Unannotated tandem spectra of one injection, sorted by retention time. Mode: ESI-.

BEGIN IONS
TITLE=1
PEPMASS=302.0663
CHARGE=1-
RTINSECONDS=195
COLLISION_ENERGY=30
293.388 537
228.471 694
210.058 999
157.920 559
111.466 539
89.104 553
55.389 450
51.637 491
END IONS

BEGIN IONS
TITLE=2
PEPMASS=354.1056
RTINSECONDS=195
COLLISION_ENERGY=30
209.347 290
87.009 999
76.628 100
71.145 84
62.867 86
END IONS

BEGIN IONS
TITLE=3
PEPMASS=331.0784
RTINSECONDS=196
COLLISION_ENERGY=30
290.989 144
87.009 999
76.993 68
END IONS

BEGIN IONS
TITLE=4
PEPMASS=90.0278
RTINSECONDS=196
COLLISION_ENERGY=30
90.028 999
72.113 102
71.866 113
54.691 91
END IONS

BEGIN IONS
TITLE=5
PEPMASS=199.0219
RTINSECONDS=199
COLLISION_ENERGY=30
178.993 88
170.987 28
132.990 29
129.016 58
89.025 444
87.009 999
END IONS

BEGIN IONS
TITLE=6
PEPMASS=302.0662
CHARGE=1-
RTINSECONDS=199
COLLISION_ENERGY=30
238.083 451
210.048 999
157.189 479
115.049 477
END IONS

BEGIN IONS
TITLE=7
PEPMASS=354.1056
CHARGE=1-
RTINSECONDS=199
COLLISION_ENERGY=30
273.923 68
221.889 65
130.021 66
122.909 62
117.075 61
87.009 999
84.058 57
END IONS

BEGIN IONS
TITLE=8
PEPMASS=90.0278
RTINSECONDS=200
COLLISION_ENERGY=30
90.028 999
51.225 182
END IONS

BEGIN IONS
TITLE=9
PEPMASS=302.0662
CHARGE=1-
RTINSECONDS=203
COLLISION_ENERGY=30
210.059 647
210.041 999
67.385 578
65.224 456
55.919 439
END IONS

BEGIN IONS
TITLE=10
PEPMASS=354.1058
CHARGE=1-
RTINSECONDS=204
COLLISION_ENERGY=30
257.534 105
230.656 122
209.330 239
153.873 124
119.692 135
110.828 104
87.009 999
60.373 110
58.472 94
57.152 107
END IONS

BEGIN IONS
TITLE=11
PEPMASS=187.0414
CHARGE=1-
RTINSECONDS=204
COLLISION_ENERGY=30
187.042 999
166.992 214
159.878 133
147.006 50
142.943 78
141.867 189
116.995 163
115.920 95
115.020 550
99.926 92
92.996 104
89.024 104
87.895 45
75.008 58
73.906 39
70.918 46
61.988 90
END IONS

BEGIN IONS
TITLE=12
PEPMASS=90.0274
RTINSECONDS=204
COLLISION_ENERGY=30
90.027 999
72.103 124
67.017 110
END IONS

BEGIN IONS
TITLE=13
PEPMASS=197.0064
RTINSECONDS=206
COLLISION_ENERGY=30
197.003 177
187.028 47
176.996 95
156.991 59
128.995 48
127.000 72
98.901 42
87.009 999
END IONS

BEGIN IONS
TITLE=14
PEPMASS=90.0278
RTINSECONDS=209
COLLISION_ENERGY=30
90.028 999
70.028 153
60.025 134
50.900 116
END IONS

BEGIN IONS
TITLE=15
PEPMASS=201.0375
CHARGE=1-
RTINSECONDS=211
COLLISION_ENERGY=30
201.038 28
180.991 49
142.094 23
89.024 999
END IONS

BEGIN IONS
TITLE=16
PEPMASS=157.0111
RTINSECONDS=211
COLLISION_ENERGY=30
116.996 44
114.030 549
97.004 536
89.024 999
71.025 67
END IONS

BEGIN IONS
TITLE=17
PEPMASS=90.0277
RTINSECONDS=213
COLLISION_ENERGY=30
90.028 999
66.881 138
END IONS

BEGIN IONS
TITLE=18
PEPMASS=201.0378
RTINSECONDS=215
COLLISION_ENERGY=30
180.991 60
160.986 23
130.165 21
89.024 999
67.018 21
END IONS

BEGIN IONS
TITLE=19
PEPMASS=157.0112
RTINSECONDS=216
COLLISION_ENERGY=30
116.995 33
114.030 487
97.004 532
89.024 999
71.025 77
59.025 25
END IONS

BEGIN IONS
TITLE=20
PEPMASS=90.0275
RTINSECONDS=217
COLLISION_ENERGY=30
90.027 999
76.883 152
59.064 144
END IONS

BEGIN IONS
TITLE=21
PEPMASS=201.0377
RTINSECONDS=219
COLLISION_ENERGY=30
201.038 28
180.991 56
114.145 22
89.024 999
66.930 23
END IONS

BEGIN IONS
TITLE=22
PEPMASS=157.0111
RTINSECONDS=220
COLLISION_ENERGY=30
157.009 24
116.996 44
114.030 281
113.002 22
97.004 319
89.024 999
71.025 41
END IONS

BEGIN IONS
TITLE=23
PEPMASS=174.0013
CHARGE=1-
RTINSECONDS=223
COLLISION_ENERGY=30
165.382 33
149.716 33
102.592 28
99.616 34
89.293 31
89.024 51
78.643 33
76.648 33
61.988 999
END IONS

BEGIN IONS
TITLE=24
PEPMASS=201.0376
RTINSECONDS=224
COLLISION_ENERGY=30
201.038 33
180.992 46
160.985 21
89.024 999
END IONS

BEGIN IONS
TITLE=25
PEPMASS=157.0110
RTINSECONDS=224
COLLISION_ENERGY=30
114.030 57
97.004 64
89.024 999
END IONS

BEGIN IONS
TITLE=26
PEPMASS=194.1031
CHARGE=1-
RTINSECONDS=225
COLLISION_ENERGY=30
133.064 606
130.992 999
129.218 664
116.639 623
108.621 729
95.758 571
69.090 727
64.173 612
52.804 575
END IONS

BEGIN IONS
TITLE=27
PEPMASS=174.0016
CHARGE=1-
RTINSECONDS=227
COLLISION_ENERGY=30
148.123 24
141.063 26
89.024 94
61.988 999
END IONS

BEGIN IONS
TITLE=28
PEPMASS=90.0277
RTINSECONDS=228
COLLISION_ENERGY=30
90.028 999
68.908 246
57.969 255
END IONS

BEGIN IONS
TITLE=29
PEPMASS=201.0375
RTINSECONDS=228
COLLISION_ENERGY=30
201.038 28
180.991 39
160.986 24
89.024 999
END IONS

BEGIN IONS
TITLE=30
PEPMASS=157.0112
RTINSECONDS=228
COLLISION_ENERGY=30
89.024 999
END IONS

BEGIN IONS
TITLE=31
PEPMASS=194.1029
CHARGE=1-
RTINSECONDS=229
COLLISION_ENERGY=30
154.993 666
151.853 453
130.992 999
60.946 413
END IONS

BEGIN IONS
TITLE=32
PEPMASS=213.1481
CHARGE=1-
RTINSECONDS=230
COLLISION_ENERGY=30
213.148 669
195.137 999
193.009 161
192.991 580
173.001 193
172.124 128
164.997 180
144.990 176
144.014 127
116.995 152
98.996 134
97.093 234
97.039 290
96.087 190
65.098 121
END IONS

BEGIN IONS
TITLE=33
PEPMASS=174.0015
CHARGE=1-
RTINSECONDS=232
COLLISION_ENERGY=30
154.992 34
146.961 22
89.024 85
61.988 999
58.048 20
END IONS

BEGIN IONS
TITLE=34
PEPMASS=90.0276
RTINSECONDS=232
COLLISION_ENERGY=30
90.028 999
82.558 133
71.409 122
END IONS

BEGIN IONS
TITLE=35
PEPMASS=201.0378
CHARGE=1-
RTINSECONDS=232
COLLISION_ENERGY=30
201.038 21
181.008 21
180.992 46
132.990 25
89.024 999
END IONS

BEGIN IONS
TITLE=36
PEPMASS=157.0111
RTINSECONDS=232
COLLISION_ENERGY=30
137.002 34
116.995 29
89.024 999
END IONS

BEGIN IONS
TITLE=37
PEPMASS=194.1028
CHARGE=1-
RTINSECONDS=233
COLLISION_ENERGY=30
161.941 400
130.992 999
117.855 322
99.005 343
51.902 290
END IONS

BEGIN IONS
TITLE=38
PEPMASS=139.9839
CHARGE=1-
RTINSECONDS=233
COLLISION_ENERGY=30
139.984 522
103.987 69
96.942 82
95.934 999
76.022 77
70.909 77
END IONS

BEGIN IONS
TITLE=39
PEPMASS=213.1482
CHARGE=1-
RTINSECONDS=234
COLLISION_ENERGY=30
213.148 755
195.137 999
194.132 96
193.008 85
192.991 445
173.002 144
172.986 113
172.121 70
164.997 99
154.089 297
144.990 135
118.148 60
116.996 85
97.093 170
97.039 287
96.087 213
60.890 67
55.907 58
END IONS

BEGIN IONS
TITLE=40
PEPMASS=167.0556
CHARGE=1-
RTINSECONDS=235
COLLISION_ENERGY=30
146.988 301
127.000 323
116.996 999
99.006 338
END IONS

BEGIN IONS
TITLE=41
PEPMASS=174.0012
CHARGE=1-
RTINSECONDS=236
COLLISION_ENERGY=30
155.946 27
154.993 38
146.961 28
89.024 84
61.988 999
END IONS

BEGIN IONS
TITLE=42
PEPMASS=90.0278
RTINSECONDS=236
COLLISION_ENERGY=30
90.028 999
76.191 167
58.479 146
END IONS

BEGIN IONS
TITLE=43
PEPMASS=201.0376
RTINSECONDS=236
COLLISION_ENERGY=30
201.035 29
181.008 29
180.991 73
160.986 29
132.990 23
116.995 22
89.024 999
65.896 22
END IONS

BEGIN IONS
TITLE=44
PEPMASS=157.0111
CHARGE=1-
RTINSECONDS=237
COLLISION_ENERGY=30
157.009 35
137.002 50
130.950 22
116.995 61
89.024 999
END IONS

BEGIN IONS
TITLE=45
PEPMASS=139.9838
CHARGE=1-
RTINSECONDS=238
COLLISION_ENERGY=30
139.984 520
96.942 77
95.934 999
84.075 35
77.923 29
76.023 81
END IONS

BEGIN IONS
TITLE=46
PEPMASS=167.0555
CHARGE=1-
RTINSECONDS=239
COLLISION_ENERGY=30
147.005 353
146.987 399
126.999 340
116.995 999
99.034 350
99.005 560
END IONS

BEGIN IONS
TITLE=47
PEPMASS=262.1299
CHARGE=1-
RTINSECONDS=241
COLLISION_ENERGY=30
113.692 936
66.443 913
66.127 778
56.973 999
END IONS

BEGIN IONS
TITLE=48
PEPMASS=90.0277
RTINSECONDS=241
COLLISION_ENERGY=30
90.028 624
90.010 999
END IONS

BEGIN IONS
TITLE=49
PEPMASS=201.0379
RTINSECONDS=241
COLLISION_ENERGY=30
201.038 32
181.008 64
180.991 123
160.985 76
152.997 37
106.087 32
89.024 999
END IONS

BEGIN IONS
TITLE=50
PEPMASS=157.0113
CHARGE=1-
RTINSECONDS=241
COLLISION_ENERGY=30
157.010 45
137.002 45
128.995 36
116.995 70
89.024 999
END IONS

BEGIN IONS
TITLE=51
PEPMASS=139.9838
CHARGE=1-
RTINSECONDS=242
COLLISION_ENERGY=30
139.984 542
96.942 42
95.935 999
76.022 84
57.977 33
END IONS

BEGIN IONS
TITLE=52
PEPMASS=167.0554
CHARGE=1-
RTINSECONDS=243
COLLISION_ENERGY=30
156.929 519
148.973 431
147.006 816
126.999 724
118.156 429
116.995 999
99.005 639
END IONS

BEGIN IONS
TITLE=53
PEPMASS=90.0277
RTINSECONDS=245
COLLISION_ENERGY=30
90.028 999
60.515 148
54.865 158
51.169 111
END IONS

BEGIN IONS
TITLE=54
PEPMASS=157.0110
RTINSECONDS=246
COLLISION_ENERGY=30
140.877 31
128.995 31
116.995 65
89.024 999
74.928 31
END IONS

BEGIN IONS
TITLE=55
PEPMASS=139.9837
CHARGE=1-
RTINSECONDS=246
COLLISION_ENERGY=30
139.984 620
112.243 83
95.935 999
83.661 88
82.743 72
76.022 155
END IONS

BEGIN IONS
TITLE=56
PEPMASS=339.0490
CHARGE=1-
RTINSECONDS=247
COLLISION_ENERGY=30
321.009 22
319.006 22
298.996 41
278.986 25
271.097 37
271.062 999
271.028 28
139.019 661
END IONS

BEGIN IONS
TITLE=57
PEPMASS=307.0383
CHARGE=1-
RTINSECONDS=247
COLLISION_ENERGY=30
286.993 215
271.062 999
266.986 503
229.133 240
178.224 117
146.825 145
139.019 579
END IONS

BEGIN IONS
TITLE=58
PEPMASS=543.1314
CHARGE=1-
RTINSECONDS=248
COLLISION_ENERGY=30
339.045 53
271.087 27
271.062 999
196.121 35
144.031 34
139.019 527
67.002 31
60.913 36
END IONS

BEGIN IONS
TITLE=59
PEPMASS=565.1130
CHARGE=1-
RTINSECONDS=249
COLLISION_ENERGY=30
565.114 493
542.685 25
433.070 64
271.062 999
139.019 636
END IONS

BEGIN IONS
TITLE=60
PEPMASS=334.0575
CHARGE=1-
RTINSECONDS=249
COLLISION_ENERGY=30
181.919 100
68.024 86
61.988 999
57.001 90
END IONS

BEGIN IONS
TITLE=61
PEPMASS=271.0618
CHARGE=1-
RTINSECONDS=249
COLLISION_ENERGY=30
271.062 717
139.019 999
END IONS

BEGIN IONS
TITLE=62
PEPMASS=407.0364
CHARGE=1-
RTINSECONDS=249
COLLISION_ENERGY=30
360.959 71
339.050 247
271.062 999
257.800 59
139.019 358
END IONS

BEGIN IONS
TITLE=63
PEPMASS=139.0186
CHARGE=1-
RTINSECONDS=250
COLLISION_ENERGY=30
139.019 999
129.022 355
111.011 145
104.857 129
95.017 547
END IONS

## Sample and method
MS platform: Thermo Q Exactive HF hybrid Orbitrap
Run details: run type: pooled QC; chromatography: HILIC; XBridge BEH Amide (100 x 2.1mm,2.5um); material: HEK cells
Data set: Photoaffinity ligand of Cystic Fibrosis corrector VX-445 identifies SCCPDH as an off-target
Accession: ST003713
